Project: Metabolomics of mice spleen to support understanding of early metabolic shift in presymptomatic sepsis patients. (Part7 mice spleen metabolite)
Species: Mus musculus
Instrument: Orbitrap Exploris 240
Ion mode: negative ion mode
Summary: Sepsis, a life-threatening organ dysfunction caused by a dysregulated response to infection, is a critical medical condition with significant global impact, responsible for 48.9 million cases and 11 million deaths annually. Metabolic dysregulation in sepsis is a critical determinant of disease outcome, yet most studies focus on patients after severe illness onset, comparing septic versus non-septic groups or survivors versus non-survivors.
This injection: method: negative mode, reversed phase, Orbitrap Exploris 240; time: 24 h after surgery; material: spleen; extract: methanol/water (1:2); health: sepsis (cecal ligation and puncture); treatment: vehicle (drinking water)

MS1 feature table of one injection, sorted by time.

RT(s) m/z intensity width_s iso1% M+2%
339 442.032 7.9e4 2 - -
339 179.936 5.2e4 30 - -
339 288.157 4.8e4 5 - -
340 354.144 9.7e4 3 - -
340 432.160 9.4e4 3 - -
340 207.976 5.5e4 83 - -
340 318.167 4.1e4 3 - -
340 424.058 1.2e5 3 - -
340 609.337 5.8e4 3 - -
340 404.000 5.5e4 2 - -
340 379.060 5.2e4 3 - -
341 331.112 9.3e4 2 - -
341 396.127 5.4e4 3 - -
342 341.984 1.7e5 3 - -
342 343.981 9.5e4 3 - -
342 308.005 9.4e4 3 - -
342 317.045 9.1e4 4 - -
342 285.107 6.0e4 3 - -
342 319.045 5.0e4 3 - -
342 271.039 4.3e4 3 - -
342 416.969 4.1e4 3 - -
342 511.793 7.1e4 37 - -
342 147.942 3.5e4 55 - -
343 187.873 5.5e4 17 - -
343 267.848 4.4e4 11 - -
344 231.135 2.0e5 3 - -
344 316.188 1.7e5 3 - -
344 221.842 1.5e5 15 - -
344 595.182 4.3e4 3 - -
344 122.894 3.7e4 17 - -
344 389.053 1.0e5 3 - -
344 197.808 6.8e4 29 - -
344 344.183 6.7e4 3 - -
344 275.880 5.5e4 34 - -
345 239.903 2.1e5 85 - -
345 240.855 7.9e4 16 - -
345 201.889 7.0e4 10 - -
345 308.864 7.0e4 33 - -
345 199.899 5.9e4 35 - -
346 207.931 2.4e5 37 - -
346 904.516 1.6e5 3 98 -
346 580.285 1.4e5 3 - -
346 238.858 1.3e5 34 - -
346 219.863 7.6e4 9 - -
346 483.221 3.6e4 3 - -
346 279.135 2.2e5 3 17 -
346 197.902 1.5e5 34 - -
346 161.850 9.2e4 16 - -
346 273.109 8.6e4 3 - -
346 255.822 8.1e4 10 - -
346 414.029 5.5e4 3 - -
346 233.861 5.1e4 9 - -
346 309.109 4.5e4 3 - -
346 199.805 4.0e4 10 - -
346 424.057 3.8e4 3 - -
346 246.965 3.6e4 17 - -
347 290.115 7.7e4 3 - -
347 358.198 7.4e4 2 - -
347 133.907 6.3e4 15 - -
347 593.310 4.7e4 3 - -
347 212.882 4.0e4 28 - -
348 271.015 2.0e5 3 - -
348 189.858 1.1e5 45 - -
348 403.068 1.1e5 3 - -
348 342.968 1.1e5 3 - -
348 317.020 7.3e4 3 - -
348 308.000 6.8e4 3 - -
348 344.965 6.7e4 2 - -
348 393.039 6.5e4 3 - -
348 383.011 4.7e4 3 - -
348 98.907 4.2e4 19 - -
348 88.040 4.1e4 3 - -
348 335.034 1.4e5 3 - -
348 325.005 8.3e4 3 - -
348 323.996 6.4e4 7 - -
348 480.964 6.1e4 3 - -
348 303.096 5.8e4 3 - -
348 210.885 4.7e4 26 - -
348 378.036 4.3e4 3 - -
348 448.019 4.2e4 3 - -
348 363.968 4.1e4 3 - -
348 368.007 3.7e4 3 - -
349 382.101 2.1e5 3 - -
349 385.010 1.0e5 3 - -
349 377.183 5.8e4 3 - -
350 374.981 2.0e5 3 - -
350 364.953 1.2e5 3 - -
350 925.029 7.4e4 3 95 -
350 398.184 6.2e4 5 - -
350 285.909 4.3e4 75 - -
350 298.835 4.2e4 33 - -
350 332.031 1.6e5 3 - -
350 322.003 9.6e4 3 - -
350 286.177 6.2e4 5 - -
350 402.178 5.8e4 3 - -
350 287.034 4.3e4 3 - -
351 355.987 2.3e5 3 - -
351 227.104 1.3e5 3 - -
352 290.013 2.1e5 3 - -
352 446.980 1.7e5 3 - -
352 512.113 1.5e5 3 - -
352 359.024 1.3e5 3 - -
352 334.023 1.2e5 3 - -
352 342.053 1.1e5 3 - -
352 130.087 8.6e4 4 - -
352 318.149 7.0e4 3 - -
352 514.968 5.6e4 3 - -
352 308.023 5.2e4 2 - -
352 320.010 4.4e4 3 - -
352 328.995 1.9e5 3 - -
352 269.112 1.8e5 3 - -
352 344.051 1.8e5 3 - -
352 317.093 1.4e5 3 - -
352 369.037 1.3e5 3 - -
352 293.018 1.3e5 3 - -
352 414.034 1.3e5 3 - -
352 202.122 1.3e5 3 - -
352 329.984 1.1e5 3 - -
352 157.135 1.0e5 3 - -
352 354.016 1.0e5 3 - -
352 348.995 1.0e5 3 - -
352 233.097 9.0e4 3 - -
352 404.005 8.0e4 3 42 -
352 305.045 7.8e4 3 - -
352 436.951 7.8e4 3 - -
352 292.010 7.6e4 3 - -
352 350.003 5.0e4 3 - -
352 331.083 4.9e4 3 - -
352 337.100 4.9e4 3 - -
352 386.001 4.8e4 3 - -
352 448.981 4.5e4 3 - -
352 318.052 3.7e4 3 - -
352 342.167 3.6e4 3 - -
353 345.128 1.1e5 3 - -
354 304.130 2.1e5 3 14 -
354 393.191 1.5e5 3 - -
354 356.000 1.4e5 3 - -
354 420.210 1.2e5 3 - -
354 357.997 8.9e4 3 - -
354 322.020 8.7e4 3 - -
354 357.214 5.1e4 3 - -
354 471.208 2.4e5 3 - -
355 318.110 1.9e5 3 - -
355 279.084 1.1e5 3 - -
355 265.877 3.4e4 64 - -
356 219.845 2.2e5 17 - -
356 205.840 2.1e5 11 - -
356 231.871 1.1e5 36 - -
356 161.850 8.9e4 11 - -
356 238.875 8.4e4 11 - -
356 201.889 8.2e4 11 - -
356 172.830 7.6e4 44 - -
356 209.834 7.3e4 10 - -
356 148.879 6.2e4 13 - -
356 257.819 5.8e4 13 - -
356 252.916 5.3e4 21 - -
356 195.811 5.3e4 11 - -
356 143.865 3.6e4 35 - -
356 207.837 2.5e5 10 - -
356 170.833 1.3e5 44 - -
356 343.130 1.2e5 3 - -
356 311.107 1.1e5 4 - -
356 163.847 9.8e4 5 - -
356 219.863 8.8e4 10 - -
356 133.907 6.6e4 11 - -
356 187.873 6.1e4 6 - -
356 203.886 6.0e4 9 - -
356 265.851 6.0e4 17 - -
356 123.878 5.1e4 7 - -
356 228.846 4.8e4 6 - -
356 279.905 4.5e4 7 - -
356 242.888 3.5e4 26 - -
357 302.136 2.1e5 3 - -
357 284.125 1.4e5 3 - -
357 276.102 1.1e5 3 - -
357 303.913 5.9e4 11 - -
358 354.020 2.0e5 3 24 65
358 286.177 1.8e5 3 - -
358 329.081 7.7e4 3 - -
358 319.052 5.1e4 3 - -
358 835.433 2.3e5 3 38 -
358 323.125 4.6e4 3 - -
359 241.119 1.5e5 3 - -
359 358.047 1.4e5 3 - -
359 332.147 1.1e5 3 - -
359 313.049 1.0e5 3 - -
359 281.112 9.7e4 3 - -
359 373.123 9.6e4 2 - -
359 348.018 9.5e4 3 - -
359 383.995 6.3e4 2 - -
359 380.194 5.8e4 3 - -
359 385.992 3.9e4 2 - -
360 330.204 1.5e5 3 - -
360 641.346 1.3e5 3 - -
360 721.306 5.5e4 3 - -
361 344.031 1.2e5 3 - -
362 130.087 1.5e5 3 - -
362 332.125 1.3e5 3 - -
362 300.193 1.1e5 4 - -
362 267.096 1.0e5 3 - -
362 345.039 8.6e4 3 - -
362 359.107 7.1e4 3 - -
362 299.034 6.7e4 3 - -
362 414.186 3.7e4 3 - -
362 335.011 3.6e4 3 - -
362 875.427 6.8e4 3 - -
362 582.192 5.7e4 3 - -
362 343.199 5.2e4 3 - -
363 308.125 1.3e5 3 - -
363 474.294 8.5e4 3 - -
363 240.135 6.1e4 3 - -
363 428.288 4.3e4 3 - -
363 491.284 4.1e4 3 - -
364 321.985 2.6e5 3 - -
364 332.014 2.0e5 3 - -
364 357.961 1.6e5 3 - -
364 347.089 1.4e5 3 - -
364 679.390 1.3e5 3 - -
364 199.109 1.2e5 3 - -
364 323.982 9.6e4 3 - -
364 359.958 9.5e4 3 - -
364 594.761 7.3e4 2 - -
364 322.993 6.8e4 3 - -
364 287.016 5.0e4 3 - -
364 350.021 2.5e5 3 - -
364 339.992 2.0e5 3 - -
364 351.029 1.3e5 3 - -
364 375.968 1.1e5 3 - -
364 365.097 9.9e4 3 - -
364 377.965 8.5e4 3 - -
364 341.989 7.3e4 3 - -
364 341.000 6.9e4 3 - -
364 419.016 5.2e4 3 - -
365 692.361 6.8e4 3 - -
366 423.037 9.7e4 3 - -
366 378.039 6.7e4 3 - -
366 413.008 6.7e4 3 - -
366 133.907 6.0e4 11 - -
366 741.358 5.1e4 3 - -
366 228.143 4.5e4 15 - -
367 628.848 2.2e5 3 68 -
367 444.196 1.9e5 3 - -
367 357.251 1.4e5 3 - -
367 455.068 1.4e5 3 - -
367 465.097 9.3e4 3 - -
367 376.188 8.6e4 6 - -
367 475.126 6.1e4 3 - -
367 209.834 6.0e4 5 - -
367 233.861 4.9e4 10 - -
367 277.065 4.8e4 3 - -
368 204.897 5.6e4 16 - -
368 320.162 5.3e4 3 - -
368 94.917 3.6e4 76 - -
368 346.047 3.5e4 5 - -
368 396.022 2.6e5 3 - -
368 385.993 1.1e5 3 - -
368 398.018 7.3e4 3 - -
368 366.016 7.0e4 3 - -
369 274.120 1.0e5 3 - -
369 315.118 9.9e4 5 - -
369 396.994 7.2e4 3 - -
369 375.121 7.0e4 3 - -
369 245.114 6.9e4 3 - -
369 171.012 6.1e4 8 - -
369 428.017 5.2e4 3 - -
369 237.101 3.9e4 4 - -
369 286.177 3.8e4 4 - -
370 464.165 2.3e5 3 - -
370 349.013 2.3e5 3 - -
370 394.998 2.1e5 3 - -
370 360.029 1.8e5 3 - -
370 350.172 1.6e5 3 - -
370 328.092 1.3e5 3 - -
370 271.070 1.1e5 3 - -
370 300.193 1.1e5 3 - -
370 337.976 9.2e4 3 - -
370 338.984 7.7e4 3 - -
370 394.011 7.7e4 3 - -
370 343.149 7.5e4 2 - -
370 384.969 7.0e4 3 - -
370 417.000 5.5e4 3 - -
370 297.144 5.3e4 4 - -
370 494.944 5.0e4 3 - -
370 362.030 3.5e4 4 - -
370 293.151 2.3e5 3 - -
370 354.020 1.3e5 3 - -
370 712.437 1.2e5 3 - -
370 319.052 9.1e4 3 - -
370 355.028 8.6e4 3 - -
370 346.209 8.2e4 2 - -
370 356.018 7.7e4 3 - -
370 329.081 7.4e4 4 - -
370 385.257 7.1e4 3 - -
370 371.230 5.1e4 3 - -
370 145.051 4.9e4 6 - -
371 334.977 1.2e5 3 - -
371 289.980 5.6e4 3 - -
371 288.157 4.3e4 7 - -
371 782.406 3.6e4 3 - -
372 371.999 1.2e5 3 - -
372 361.971 1.2e5 3 - -
372 315.927 1.1e5 3 - -
372 117.056 1.1e5 3 - -
372 142.051 9.2e4 3 - -
372 148.044 7.5e4 3 - -
372 279.951 7.3e4 3 - -
372 317.924 6.8e4 3 - -
372 360.924 5.2e4 3 - -
372 849.448 4.3e4 3 - -
372 378.035 3.7e4 3 - -
372 379.112 2.6e5 3 - -
372 359.974 2.3e5 3 - -
372 389.984 1.8e5 3 26 63
372 335.034 1.5e5 3 - -
372 399.189 1.4e5 3 - -
372 325.005 1.1e5 3 - -
372 333.107 9.6e4 3 - -
372 303.096 9.0e4 3 - -
372 360.982 7.9e4 5 - -
372 337.034 6.1e4 3 - -
372 243.033 5.6e4 3 - -
372 400.013 4.2e4 3 - -
373 691.817 2.5e5 3 61 -
373 272.162 2.3e5 3 - -
373 129.056 8.1e4 3 - -
373 316.151 7.6e4 3 - -
373 259.130 7.0e4 3 - -
373 514.213 4.6e4 2 - -
374 798.917 1.6e5 3 75 -
374 656.299 2.2e5 3 63 -
374 790.390 1.8e5 3 46 -
374 501.218 8.0e4 2 - -
375 261.128 1.5e5 3 - -
376 612.782 2.6e5 3 63 -
376 444.197 7.5e4 3 - -
376 341.183 5.3e4 3 - -
376 366.180 5.1e4 3 - -
376 347.034 3.8e4 3 - -
376 538.300 1.0e5 3 - -
376 458.299 7.1e4 2 - -
376 213.023 3.9e4 7 - -
377 805.926 6.0e4 3 48 -
377 525.268 5.4e4 3 - -
378 301.081 8.3e4 3 - -
378 164.072 6.6e4 3 - -
378 379.024 4.8e4 5 - -
378 214.926 3.9e4 27 - -
378 605.294 3.8e4 3 - -
378 513.341 3.8e4 3 - -
378 358.199 3.4e4 3 - -
378 273.146 1.0e5 3 - -
378 311.943 4.0e4 4 - -
379 300.193 1.1e5 4 - -
380 741.896 2.5e5 3 39 -
380 372.083 2.3e5 3 - -
380 331.081 2.2e5 3 - -
380 387.056 2.0e5 3 - -
380 475.011 1.7e5 3 - -
380 397.068 1.6e5 3 - -
380 318.044 1.6e5 3 - -
380 362.054 1.6e5 3 - -
380 442.066 1.5e5 3 - -
380 345.124 1.5e5 3 - -
380 365.131 1.3e5 3 - -
380 230.153 1.2e5 3 - -
380 370.084 1.2e5 3 - -
380 377.027 1.2e5 3 - -
380 626.224 1.1e5 3 - -
380 432.037 1.1e5 3 - -
380 321.049 1.0e5 3 - -
380 265.132 7.9e4 3 - -
380 378.035 7.7e4 3 - -
380 336.170 7.7e4 3 - -
380 433.045 7.6e4 3 - -
380 414.186 7.5e4 3 - -
380 358.084 7.4e4 3 - -
380 333.077 7.2e4 3 - -
380 358.015 7.1e4 3 - -
380 346.198 7.1e4 3 - -
380 359.114 6.5e4 3 - -
380 342.058 5.9e4 3 - -
380 465.055 5.9e4 3 - -
380 352.025 5.1e4 3 - -
380 298.177 5.0e4 5 - -
380 391.068 3.9e4 3 - -
380 320.041 3.5e4 3 - -
380 378.203 1.8e5 3 - -
380 314.209 5.5e4 3 - -
381 267.081 2.0e5 3 - -
381 727.336 1.1e5 3 80 -
381 121.029 6.5e4 7 - -
381 362.172 4.9e4 5 - -
381 834.403 3.7e4 2 - -
382 290.115 1.8e5 3 - -
382 165.019 1.3e5 5 - -
382 691.818 1.0e5 3 - -
382 505.192 4.9e4 3 - -
383 317.126 1.9e5 3 - -
383 398.034 1.0e5 3 - -
383 408.063 9.6e4 3 - -
